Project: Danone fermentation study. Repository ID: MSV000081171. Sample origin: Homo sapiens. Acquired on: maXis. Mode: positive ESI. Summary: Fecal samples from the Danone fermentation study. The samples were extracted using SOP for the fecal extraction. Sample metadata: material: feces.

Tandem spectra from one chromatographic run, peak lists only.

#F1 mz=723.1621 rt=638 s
m=87.0454 i=375
m=101.0954 i=132
m=233.1799 i=117
m=234.1806 i=129
m=247.8460 i=179
m=258.1610 i=158
m=334.8831 i=114
m=367.7343 i=111
m=662.4695 i=111
m=683.2853 i=129
m=685.4389 i=999
m=686.4343 i=609
m=706.1498 i=220
m=706.5060 i=132
m=710.1576 i=117
m=715.4636 i=144
m=719.4997 i=261
m=720.4948 i=284
m=720.5863 i=176
m=721.5089 i=475
m=721.6038 i=293
m=723.1620 i=454

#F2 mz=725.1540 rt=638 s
m=87.0431 i=175
m=200.1203 i=47
m=203.1296 i=41
m=229.1451 i=48
m=262.1852 i=39
m=283.1528 i=45
m=287.1839 i=76
m=525.3506 i=38
m=685.4382 i=473
m=686.4393 i=219
m=706.1494 i=122
m=706.4863 i=137
m=706.8129 i=114
m=721.4460 i=40
m=721.5004 i=40
m=722.4928 i=82
m=723.1595 i=203
m=723.5084 i=77
m=723.5871 i=52
m=725.1511 i=999

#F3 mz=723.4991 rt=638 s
m=87.0454 i=601
m=117.0867 i=103
m=139.0715 i=101
m=145.0845 i=103
m=233.1754 i=124
m=247.8273 i=149
m=417.2450 i=101
m=587.5644 i=121
m=679.4702 i=111
m=685.4365 i=999
m=686.4470 i=232
m=706.1501 i=153
m=706.4933 i=138
m=720.0157 i=105
m=720.4596 i=109
m=720.5150 i=121
m=720.6062 i=124
m=721.5084 i=274
m=721.6128 i=128
m=723.5001 i=502

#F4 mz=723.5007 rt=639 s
m=81.0310 i=200
m=87.0454 i=304
m=175.1312 i=109
m=200.1208 i=91
m=203.1295 i=148
m=229.1451 i=121
m=233.1742 i=96
m=685.4374 i=999
m=686.4413 i=155
m=706.1660 i=119
m=710.1547 i=138
m=720.5222 i=106
m=720.5899 i=163
m=721.5107 i=276
m=721.6304 i=106
m=723.4933 i=642

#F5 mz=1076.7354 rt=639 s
m=87.0449 i=133
m=203.1292 i=61
m=261.1728 i=42
m=341.1667 i=40
m=362.9236 i=44
m=393.7448 i=42
m=495.9942 i=49
m=516.2992 i=40
m=708.4949 i=47
m=816.0570 i=49
m=823.5452 i=46
m=989.1802 i=83
m=1033.0178 i=42
m=1047.0065 i=46
m=1047.6666 i=54
m=1047.7400 i=64
m=1048.2223 i=64
m=1052.6888 i=58
m=1052.7626 i=56
m=1053.2212 i=63
m=1053.7090 i=67
m=1056.7169 i=51
m=1070.0430 i=58
m=1073.2467 i=96
m=1073.7572 i=295
m=1074.2555 i=163
m=1074.7546 i=108
m=1076.7261 i=999

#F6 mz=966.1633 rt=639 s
m=87.0439 i=94
m=95.0881 i=94
m=226.9558 i=128
m=233.1209 i=92
m=233.1769 i=89
m=327.1750 i=78
m=362.9219 i=78
m=376.8380 i=78
m=447.3409 i=125
m=603.3788 i=105
m=803.2449 i=80
m=835.5792 i=103
m=845.5316 i=78
m=856.7801 i=92
m=879.2502 i=92
m=914.1700 i=80
m=921.6106 i=216
m=937.0533 i=83
m=942.6481 i=92
m=943.1686 i=128
m=943.6764 i=97
m=961.6603 i=153
m=962.1553 i=133
m=963.0497 i=92
m=963.0999 i=97
m=963.6870 i=655
m=964.2161 i=128
m=966.1652 i=999

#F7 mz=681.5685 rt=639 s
m=286.8670 i=26
m=336.9526 i=21
m=337.1039 i=599
m=338.1098 i=43
m=339.1105 i=36
m=341.1618 i=21
m=365.1362 i=999
m=366.1393 i=281
m=367.1460 i=51
m=382.3794 i=21
m=408.7379 i=23
m=439.2111 i=24
m=495.2752 i=23
m=516.3326 i=23
m=552.3236 i=27
m=557.0732 i=24
m=573.3714 i=29
m=627.5854 i=21
m=632.4116 i=50
m=643.6097 i=21
m=663.4502 i=42
m=664.4620 i=25
m=674.6211 i=22
m=678.4121 i=167
m=679.4049 i=59
m=679.4741 i=52
m=679.6009 i=25
m=681.5660 i=278

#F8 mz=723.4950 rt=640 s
m=81.0299 i=208
m=87.0446 i=540
m=145.0883 i=104
m=186.1218 i=113
m=200.1196 i=111
m=203.1290 i=388
m=216.1409 i=106
m=244.1662 i=95
m=258.1658 i=144
m=264.1824 i=93
m=302.7084 i=107
m=306.1988 i=90
m=387.2303 i=118
m=685.4383 i=762
m=686.4494 i=270
m=706.1464 i=293
m=720.4347 i=106
m=720.5021 i=229
m=720.5996 i=102
m=720.6383 i=99
m=721.5046 i=400
m=721.5856 i=166
m=723.4989 i=999

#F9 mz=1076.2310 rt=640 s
m=87.0440 i=113
m=115.0737 i=37
m=329.1869 i=26
m=338.1040 i=24
m=365.1414 i=33
m=421.7638 i=27
m=423.3308 i=24
m=446.2891 i=24
m=765.4916 i=25
m=810.9639 i=24
m=861.6489 i=33
m=872.3508 i=26
m=967.1512 i=26
m=997.6613 i=24
m=1014.7351 i=32
m=1046.7114 i=29
m=1048.2201 i=58
m=1052.7333 i=34
m=1053.1594 i=24
m=1053.2079 i=32
m=1054.1989 i=24
m=1071.7964 i=29
m=1072.7251 i=25
m=1073.2397 i=193
m=1073.7639 i=137
m=1074.2444 i=82
m=1074.7139 i=37
m=1076.2297 i=999

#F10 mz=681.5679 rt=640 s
m=101.0960 i=27
m=232.9847 i=27
m=273.1916 i=27
m=296.1997 i=26
m=311.2955 i=37
m=337.1049 i=571
m=338.1064 i=168
m=339.1122 i=28
m=343.2380 i=26
m=365.1356 i=999
m=366.1370 i=208
m=367.1391 i=40
m=402.9607 i=28
m=495.2589 i=52
m=533.3682 i=26
m=551.3102 i=28
m=551.3468 i=33
m=613.3477 i=30
m=632.4091 i=56
m=663.4471 i=40
m=671.4379 i=27
m=678.4117 i=152
m=679.3992 i=56
m=679.4655 i=89
m=679.5872 i=53
m=679.6982 i=43
m=679.9448 i=27
m=681.5667 i=325

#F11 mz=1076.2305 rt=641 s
m=87.0429 i=74
m=99.0803 i=22
m=194.0600 i=20
m=319.2102 i=27
m=357.1995 i=19
m=516.3221 i=28
m=534.3430 i=29
m=588.5538 i=20
m=655.4422 i=24
m=694.5040 i=20
m=706.8138 i=23
m=822.8939 i=23
m=900.6504 i=23
m=989.1633 i=28
m=998.7065 i=21
m=1048.2406 i=23
m=1048.7206 i=49
m=1052.6974 i=21
m=1053.1788 i=20
m=1053.2310 i=43
m=1053.7346 i=34
m=1054.6958 i=23
m=1071.7811 i=22
m=1072.9290 i=20
m=1073.2375 i=119
m=1073.7451 i=225
m=1074.2545 i=75
m=1076.2264 i=999

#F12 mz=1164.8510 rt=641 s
m=175.1537 i=64
m=330.3159 i=48
m=397.2692 i=159
m=398.2706 i=148
m=401.2436 i=64
m=623.0139 i=61
m=705.9841 i=52
m=723.4101 i=55
m=739.4836 i=55
m=744.3308 i=48
m=771.5563 i=296
m=771.6093 i=50
m=789.5477 i=91
m=797.5123 i=52
m=803.2123 i=61
m=814.5466 i=57
m=1001.6870 i=64
m=1077.2457 i=152
m=1078.2441 i=59
m=1139.3966 i=57
m=1160.6971 i=57
m=1161.3093 i=50
m=1162.1547 i=105
m=1162.7731 i=57
m=1162.8359 i=107
m=1162.9919 i=57
m=1163.2917 i=64
m=1164.8494 i=999
